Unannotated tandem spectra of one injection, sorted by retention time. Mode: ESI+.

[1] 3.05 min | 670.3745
Mass;I(rel)
670.377;100
133.082;19
667.902;15
668.400;12
89.053;11
659.383;7
353.187;6
353.214;5
462.155;5
177.113;5
633.209;5
659.893;5
188.107;5
666.832;4
667.379;4
309.167;4
178.116;4
190.114;4

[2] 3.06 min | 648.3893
Mass;I(rel)
337.105;100
89.057;14
177.111;12
338.103;12
133.083;11
102.065;6
335.181;5
144.072;5
221.134;5
407.202;4
178.115;4
337.195;4
365.134;4
645.845;4
281.152;4
309.218;4
217.088;3
305.138;3

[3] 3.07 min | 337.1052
Mass;I(rel)
337.106;100
335.179;6
313.060;2
209.150;1
319.175;1
327.130;1
267.058;1
175.015;1
273.014;1
242.115;1
219.092;1
269.178;1
252.103;1
285.067;1
293.112;1
181.086;1
290.113;1
277.226;1

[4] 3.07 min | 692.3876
Mass;I(rel)
692.389;100
133.083;30
377.198;18
177.109;10
349.182;9
235.134;9
81.032;9
367.212;8
509.352;8
689.928;8
178.110;8
337.106;8
363.214;8
263.150;7
364.212;7
155.095;7
679.427;7
335.190;7

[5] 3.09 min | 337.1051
Mass;I(rel)
337.105;100
335.184;8
282.120;1
155.104;1
335.136;1
208.095;1
265.091;1
89.050;1
300.167;1
312.114;1
178.125;1
204.056;1
319.054;1
171.063;1
215.029;1
236.137;1
193.136;1
334.082;1

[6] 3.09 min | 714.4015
Mass;I(rel)
714.402;100
166.089;13
133.088;12
335.172;10
712.420;10
288.168;9
367.209;9
380.262;8
704.412;8
261.170;8
279.161;8
317.050;8
397.124;8
666.985;8
416.258;8
482.295;8
562.589;8
179.028;7

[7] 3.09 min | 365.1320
Mass;I(rel)
365.136;100
332.151;15
363.214;9
363.176;8
333.162;6
225.111;5
183.103;5
309.171;5
287.149;4
260.094;3
232.098;3
170.050;3
237.068;3
278.148;3
272.136;3
320.137;3
279.039;2
127.066;2

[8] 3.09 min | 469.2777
Mass;I(rel)
467.257;100
469.274;32
133.082;30
267.153;25
466.291;23
177.109;19
233.079;18
144.076;17
80.061;15
209.115;12
261.109;12
309.204;12
203.097;11
287.011;11
348.704;11
466.245;11
253.144;10
392.142;10

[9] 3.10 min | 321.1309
Mass;I(rel)
321.131;100
319.113;19
319.154;15
319.187;9
265.095;8
229.077;7
234.122;5
277.980;5
161.062;5
247.080;5
165.051;4
181.079;4
202.095;4
127.078;4
205.084;4
231.108;3
302.210;3
215.110;3

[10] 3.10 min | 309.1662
Mass;I(rel)
309.168;100
307.185;16
245.051;14
137.092;10
286.067;8
227.035;7
235.083;7
293.213;6
275.201;6
215.014;5
273.181;5
299.124;5
215.038;5
265.091;5
268.057;5
134.065;5
149.058;5
257.163;5

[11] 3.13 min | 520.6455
Mass;I(rel)
133.082;100
177.112;41
155.096;29
164.109;28
146.092;23
89.057;23
407.172;19
221.141;19
188.100;19
102.062;18
124.080;16
337.089;16
324.142;16
335.225;14
397.135;14
348.121;14
364.676;13
377.125;13

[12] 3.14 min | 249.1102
Mass;I(rel)
249.109;100
137.096;3
207.101;3
141.092;3
228.099;3
160.053;3
204.114;3
152.074;2
189.074;2
230.093;2
127.952;2
241.112;2
112.018;2
229.102;2
233.156;2
165.050;2
205.195;2
185.011;2

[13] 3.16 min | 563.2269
Mass;I(rel)
337.105;100
249.146;41
133.082;25
338.109;24
249.107;23
337.198;18
339.180;17
335.188;16
561.216;12
250.115;12
89.056;11
102.065;10
146.089;9
241.136;9
265.164;8
351.176;8
177.113;8
291.131;7

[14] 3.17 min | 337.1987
Mass;I(rel)
337.198;100
335.184;23
223.090;2
208.062;2
244.132;2
271.098;2
303.202;2
172.065;1
218.168;1
230.059;1
257.204;1
334.094;1
299.120;1
240.101;1
276.877;1
174.059;1
265.134;1
111.040;1

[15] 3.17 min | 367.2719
Mass;I(rel)
365.135;100
365.192;31
365.224;30
117.088;13
123.038;8
335.190;8
175.128;7
192.111;6
249.112;6
305.205;6
291.153;6
247.147;5
308.198;5
347.199;5
233.176;5
165.124;5
169.100;5
185.068;5

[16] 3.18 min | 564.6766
Mass;I(rel)
337.106;100
133.082;44
249.144;35
490.351;16
367.159;16
365.133;13
89.057;13
474.168;12
303.140;12
352.128;11
305.171;11
561.306;11
207.137;11
487.532;11
232.131;10
251.174;10
187.003;10
259.080;10

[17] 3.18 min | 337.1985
Mass;I(rel)
337.198;100
335.184;16
335.217;5
335.147;2
322.165;2
277.167;1
246.100;1
265.093;1
215.097;1
289.107;1

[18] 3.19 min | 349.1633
Mass;I(rel)
349.160;100
347.112;8
347.181;5
313.197;4
231.090;4
254.086;4
293.129;4
328.184;4
303.834;4
308.151;4
335.187;4
167.105;3
201.162;3
271.058;3
193.129;3
332.205;3
306.020;3
201.082;3

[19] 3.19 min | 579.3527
Mass;I(rel)
579.350;100
337.108;44
577.335;41
366.136;28
576.240;25
338.110;24
367.173;23
365.137;19
102.063;19
411.172;17
559.171;15
271.086;13
159.040;13
285.061;13
339.175;12
168.108;12
323.169;12
124.082;11

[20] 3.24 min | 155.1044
Mass;I(rel)
155.103;100
95.081;46
109.098;32
127.111;24
137.095;15
85.021;13
99.040;12
99.077;12
113.961;10
96.088;9
115.035;9
118.944;8
93.069;7
101.057;6
131.970;6
81.027;6
95.053;6
120.086;6

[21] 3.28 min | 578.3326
Mass;I(rel)
337.108;100
365.136;60
335.182;57
578.334;36
366.141;26
89.056;23
177.110;22
575.314;20
166.086;19
261.108;18
338.094;18
243.157;17
365.194;17
133.078;15
351.139;15
321.172;13
267.154;12
265.127;12

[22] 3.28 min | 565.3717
Mass;I(rel)
337.107;100
335.179;52
565.373;46
563.348;35
563.304;24
133.083;21
338.116;17
124.078;12
369.133;10
207.135;9
199.103;9
365.136;9
202.103;8
89.059;8
199.125;8
102.062;7
407.046;7
134.106;7

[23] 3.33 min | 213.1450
Mass;I(rel)
213.145;100
136.121;12
176.154;12
150.056;11
95.043;9
149.056;8
83.080;7
184.959;7
194.167;6
204.074;6
151.065;6
179.071;6
166.113;5
203.089;5
121.101;5
126.060;5
179.005;5
84.952;5

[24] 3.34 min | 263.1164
Mass;I(rel)
261.110;100
263.116;35
135.112;3
184.063;3
253.021;3
247.158;3
243.118;2

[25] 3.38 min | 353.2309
Mass;I(rel)
353.231;100
351.217;12
351.189;4
137.093;3
195.139;2
317.994;2
348.991;2
207.105;2
317.175;2
333.204;2
251.109;2
163.107;2
248.169;2
324.125;2
235.131;2
258.106;2
105.064;2
193.144;2

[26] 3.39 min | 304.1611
Mass;I(rel)
197.011;100
83.078;93
245.109;75
295.159;73
166.052;65
287.115;58
219.096;52
105.028;50
191.058;49
295.083;47
99.076;39
269.102;36
304.163;35
258.109;34
258.096;30
81.064;29
264.162;29
229.071;28

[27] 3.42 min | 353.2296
Mass;I(rel)
353.234;100
351.215;11
209.117;4
335.241;4
279.101;4
323.098;3
319.188;3
351.122;3
165.127;3
232.089;3
315.177;3
351.160;3
205.071;3
327.196;3
305.142;2
333.182;2
163.113;2
179.034;2

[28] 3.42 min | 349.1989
Mass;I(rel)
349.199;100
347.150;17
258.102;12
173.114;8
189.113;5
259.111;5
347.189;4
223.118;4
190.091;4
244.078;4
249.093;3
181.128;3
192.140;3
276.180;3
314.183;3
142.097;3
237.099;3
150.088;3

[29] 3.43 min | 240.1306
Mass;I(rel)
163.073;100
105.029;21
117.087;10
164.077;9
123.041;2

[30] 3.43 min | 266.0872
Mass;I(rel)
253.016;100
105.029;31
163.071;30
251.018;19
212.984;18
200.984;18
207.027;14
164.075;10
264.119;10
254.016;10
182.974;8
187.008;7
117.087;7
194.969;5
244.108;5
249.148;5
130.974;5
231.996;5

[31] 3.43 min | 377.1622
Mass;I(rel)
258.101;100
259.102;7
197.081;6
295.086;5
206.086;3

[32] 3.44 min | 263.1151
Mass;I(rel)
261.109;100
263.114;28

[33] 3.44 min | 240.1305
Mass;I(rel)
163.073;100
105.029;22
117.087;12
164.077;8
123.041;2

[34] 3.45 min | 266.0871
Mass;I(rel)
253.014;100
163.074;44
105.030;37
212.985;20
182.970;16
95.082;15
164.073;13
127.110;12
165.137;12
234.998;12
239.125;11
247.178;11
164.990;10
233.011;10
169.060;9
200.981;9
215.021;9
123.093;9

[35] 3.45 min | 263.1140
Mass;I(rel)
261.109;100
263.114;28
261.066;3
139.068;2

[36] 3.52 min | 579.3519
Mass;I(rel)
579.354;100
577.333;74
337.106;56
338.110;47
267.157;31
576.318;22
463.276;21
339.108;20
401.226;16
262.119;15
577.272;13
261.124;13
335.219;12
511.161;12
461.209;12
521.309;12
365.142;11
371.221;11

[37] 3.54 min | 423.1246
Mass;I(rel)
421.255;100
285.022;47
139.109;44
421.225;42
156.010;35
423.122;27
127.108;27
420.243;18
283.061;14
365.148;14
235.135;14
268.124;13
395.106;13
350.194;13
383.167;12
364.159;11
419.245;11
164.072;11

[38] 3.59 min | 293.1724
Mass;I(rel)
293.173;100
123.038;66
235.130;60
111.078;26
183.098;22
277.219;19
236.131;17
95.080;12
121.095;11
163.100;11
165.089;11
178.126;9
275.187;9
177.115;9
79.048;9
151.070;8
275.124;8
124.045;8

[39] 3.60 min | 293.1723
Mass;I(rel)
293.173;100
123.038;82
183.096;39
235.129;36
177.088;21
207.143;9
236.131;9
291.166;9
177.123;9
287.122;9
202.888;7
271.029;7
95.042;7
135.039;6
271.074;6
188.989;6
219.174;6
227.029;6

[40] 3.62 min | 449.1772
Mass;I(rel)
449.180;100
333.097;5
447.239;5
411.240;4
447.272;4
245.141;4
227.127;3
429.240;3
241.140;3
191.101;2
133.056;1
139.109;1
189.110;1
431.272;1
193.119;1
345.113;1
430.254;1
412.241;1

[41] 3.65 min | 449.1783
Mass;I(rel)
449.178;100
447.272;9
149.056;6
229.067;5
447.234;5
351.215;4
333.099;4
89.054;4
429.245;3
233.118;3
446.237;2
119.082;2
335.193;2
391.237;2
428.145;2
155.103;2
311.104;2
401.094;2

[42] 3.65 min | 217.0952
Mass;I(rel)
105.029;100
195.054;68
204.111;59
149.038;46
100.986;42
198.072;36
195.086;35
215.036;35
135.069;33
144.982;33
176.112;32
149.010;30
143.106;29
179.098;29
133.039;26

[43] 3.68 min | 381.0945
Mass;I(rel)
381.097;100
379.245;12
345.246;10
285.067;10
379.214;10
99.035;9
379.175;8
189.017;8
283.030;7
310.129;7
189.057;7
121.098;7
207.067;6
201.160;6
255.173;6
345.740;6
239.091;6
227.126;5

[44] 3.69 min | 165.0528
Mass;I(rel)
165.051;100
121.026;11
84.956;10
132.970;5
105.031;5
111.136;5
106.032;5
121.100;5
150.014;4
119.042;4
163.025;4
107.046;4
119.079;3

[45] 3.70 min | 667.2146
Mass;I(rel)
353.100;100
337.105;35
354.103;24
338.111;10
351.177;4
665.343;3
337.190;3
665.441;2
488.739;2
663.404;2

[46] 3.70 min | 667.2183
Mass;I(rel)
353.099;100
337.105;57
354.104;33
338.111;12
665.369;9
351.213;8
664.402;5
665.421;5
665.322;5
353.227;4
353.194;3
355.110;3
465.113;3
664.445;3
395.230;3
127.077;3
513.260;3
609.272;3

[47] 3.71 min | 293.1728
Mass;I(rel)
277.203;100
293.172;46
165.079;43
183.097;40
123.036;38
177.089;24
93.067;20
235.127;19
111.075;19
164.071;16
119.080;13
175.097;13
134.067;11
147.115;11
263.117;11
164.982;9
179.080;9
112.122;9

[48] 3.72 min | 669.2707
Mass;I(rel)
669.273;100
609.253;28
353.098;14
610.259;11
337.103;10
549.237;8
489.212;6
429.193;5
353.195;5
550.232;5
323.120;4
667.246;4
371.198;4
667.374;4
249.071;3
667.417;3
354.105;3
467.198;3

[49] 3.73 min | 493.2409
Mass;I(rel)
493.239;100
491.303;17
491.264;11
490.286;8
251.127;5
165.127;5
337.207;4
145.015;4
169.071;4
184.101;4
265.179;4
293.209;4
366.117;4
474.286;4
160.071;4
189.152;4
329.169;4
345.249;4

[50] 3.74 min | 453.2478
Mass;I(rel)
453.247;100
451.269;27
193.158;5
183.099;4
350.087;4
149.056;4
306.073;4
306.160;4
95.032;4
211.092;4
269.213;4
258.079;3
297.139;3
391.147;3
435.248;3
139.108;3
237.163;3
250.147;3

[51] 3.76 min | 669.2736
Mass;I(rel)
669.272;100
609.253;15
610.253;9
337.105;8
549.229;7
550.238;4
274.275;4
353.106;3
227.141;3
667.359;3
611.257;3
666.402;2
489.228;2
430.192;2
409.161;2
332.128;2
429.184;2
338.111;2

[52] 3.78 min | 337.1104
Mass;I(rel)
335.219;100
335.186;60
289.135;8
311.061;6
222.990;6
261.182;6
298.199;6
321.205;6
335.276;5
227.089;5
319.177;5
186.069;5
231.213;4
173.095;4
185.138;4
242.122;4
264.200;4
142.075;4

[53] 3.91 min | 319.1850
Mass;I(rel)
319.187;100
97.094;13
110.099;6
119.072;6
199.101;6
209.231;6
317.174;6
221.124;5
317.221;5
147.007;5
217.121;5
229.032;5
127.048;5
198.153;5
256.072;5
105.069;5
287.331;5
159.124;5

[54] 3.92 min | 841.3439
Mass;I(rel)
841.343;100
781.328;15
721.307;9
782.324;7
783.336;3
661.281;3
339.194;3
279.181;3
722.312;3
839.460;3
601.261;2
541.234;2
489.128;2
813.880;2
281.146;2
399.211;2
523.187;2
781.258;2

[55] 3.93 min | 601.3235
Mass;I(rel)
598.329;100
599.336;37
365.137;35
227.125;34
583.308;27
175.133;23
413.217;19
337.104;16
261.107;15
397.221;11
99.076;11
415.243;11
117.089;10
123.076;10
438.219;10
585.318;9
566.286;9
597.313;9

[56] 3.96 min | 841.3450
Mass;I(rel)
841.345;100
781.328;17
782.331;8
721.311;5
661.279;4
601.264;4
280.178;3
221.129;3
279.173;2
722.283;2
421.205;2
541.244;2
722.317;2
838.782;2
739.796;2
784.344;2
339.199;1
783.345;1

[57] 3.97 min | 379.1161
Mass;I(rel)
379.115;100
377.229;25
209.149;12
285.073;10
247.134;10
189.168;9
143.108;9
229.073;8
360.008;8
275.134;7
363.214;7
263.125;7
325.658;7
149.062;6
345.244;6
81.065;6
258.074;6
305.029;6

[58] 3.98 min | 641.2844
Mass;I(rel)
641.281;100
453.180;24
471.185;14
337.109;12
638.325;8
261.110;8
227.129;7
639.335;7
338.109;5
433.201;5
181.184;5
454.182;5
611.236;5
249.155;5
331.223;5
379.124;4
177.090;4
325.166;4

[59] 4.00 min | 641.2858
Mass;I(rel)
641.283;100
639.345;31
337.109;20
453.172;19
415.173;17
264.080;15
189.885;13
325.163;12
338.108;12
407.244;12
315.057;11
623.331;11
209.113;10
380.129;9
326.206;9
429.164;9
149.056;8
327.101;8

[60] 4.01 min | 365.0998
Mass;I(rel)
365.102;100
180.988;25
363.211;6
255.060;6
198.997;4
237.053;4
346.204;3
165.127;2
152.991;2
195.098;2
303.200;2
162.156;2
153.097;1
293.113;1
149.134;1
201.002;1
165.082;1
255.109;1

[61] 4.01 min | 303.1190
Mass;I(rel)
303.121;100
181.085;14
277.023;10
238.997;9
111.112;8
209.155;8
265.107;8
86.091;7
247.198;7
256.168;7
264.134;7
301.138;7
135.081;7
177.104;7
240.227;7
257.178;7
258.048;7
284.026;7

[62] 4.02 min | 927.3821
Mass;I(rel)
927.384;100
867.360;15
868.366;7
627.273;3
807.332;3
371.334;2
808.351;2
268.265;2
687.283;2
365.211;1
511.322;1
425.229;1
437.203;1
747.309;1
517.264;1
868.433;1
881.365;1
507.235;1

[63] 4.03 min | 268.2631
Mass;I(rel)
268.264;100
209.155;4
151.034;3
184.949;3
169.050;3
249.146;3
181.064;2
236.086;2
139.069;2
211.092;2
99.982;2
228.051;2
244.999;2
178.050;2
249.184;2
251.184;2
147.113;2
195.013;2

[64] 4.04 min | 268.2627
Mass;I(rel)
268.263;100
251.197;7
209.171;7
249.181;5
157.081;5
252.195;5
206.987;5
161.058;5
214.117;4
226.087;4
205.197;4
212.210;4
179.179;4
199.095;4
236.274;4
209.081;4
253.018;4
183.080;3

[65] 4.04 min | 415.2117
Mass;I(rel)
119.082;100
135.079;18
415.210;15
120.083;13
413.282;10
83.046;6
413.175;5
215.097;5
117.071;5
140.112;4
261.064;4
123.043;4
163.073;4
179.106;4
199.129;4
341.133;4
395.189;4
296.173;4

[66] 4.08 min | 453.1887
Mass;I(rel)
453.193;100
451.274;13
451.242;9
277.216;5
399.178;5
267.124;5
418.287;5
290.108;5
303.174;5
226.162;4
284.100;4
292.152;4
445.216;4
386.242;4
333.138;4
398.189;4
155.105;4
418.976;4

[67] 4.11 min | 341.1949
Mass;I(rel)
341.195;100
163.075;13
269.141;4
339.245;4
339.181;3
240.234;2
311.145;2
285.126;2
125.087;2
317.168;2
321.252;2
325.196;2
329.088;2
339.117;2
159.107;2
148.113;2
101.052;2
225.024;2

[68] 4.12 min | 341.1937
Mass;I(rel)
341.192;100
163.074;26
339.103;7
339.209;5
240.238;4
339.177;4
155.108;4
154.925;4
285.129;4
211.058;3
317.198;3
269.134;3
149.122;3
179.114;3
105.028;2
257.246;2
149.055;2
210.036;2

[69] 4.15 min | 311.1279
Mass;I(rel)
311.125;100
142.932;29
293.214;18
292.223;16
309.163;16
149.096;14
149.055;14
296.244;11
249.218;10
210.118;10
276.195;10
179.103;9
150.082;9
232.003;9
293.138;9
85.058;9
152.097;8
227.183;8

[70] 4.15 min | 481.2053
Mass;I(rel)
481.205;100
479.303;19
253.155;17
421.189;16
430.330;15
259.170;14
89.056;13
264.110;13
256.114;12
257.183;12
341.148;12
212.071;11
261.172;11
120.088;11
362.882;11
282.136;10
343.190;10
125.089;10

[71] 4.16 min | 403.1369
Mass;I(rel)
149.057;100
193.063;19
277.150;19
211.930;13
163.071;12
211.081;12
401.201;11
337.115;10
229.951;10
281.171;9
173.066;9
193.919;8
246.077;8
360.017;8
300.154;8
400.140;8
194.923;8
259.140;7

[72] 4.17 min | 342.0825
Mass;I(rel)
149.057;100
283.026;97
105.029;94
265.012;24
342.084;20
239.000;17
285.025;13
163.073;12
106.033;11
267.018;10
284.029;9
150.058;8
212.983;7
281.031;5
340.110;4
220.986;4
194.973;3
240.005;3

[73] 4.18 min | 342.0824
Mass;I(rel)
149.057;100
283.026;92
105.029;90
238.999;20
342.082;18
265.014;15
285.029;11
284.027;9
281.029;8
150.061;7
267.017;6
340.113;6
182.971;5
212.983;5
106.032;5
163.074;4
266.014;4
200.981;4

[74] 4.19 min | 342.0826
Mass;I(rel)
149.057;100
283.025;84
105.029;82
265.016;19
238.998;19
342.079;14
212.985;10
150.059;10
285.023;10
284.027;8
267.015;7
163.074;7
281.027;7
106.032;6
194.974;5
340.110;4
182.971;4
200.982;3

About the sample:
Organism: Homo sapiens
MS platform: maXis
Study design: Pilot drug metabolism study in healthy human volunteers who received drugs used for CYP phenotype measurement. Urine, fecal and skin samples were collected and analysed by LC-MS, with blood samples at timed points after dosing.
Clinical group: healthy
Material: skin
Title: DrugMetabolism
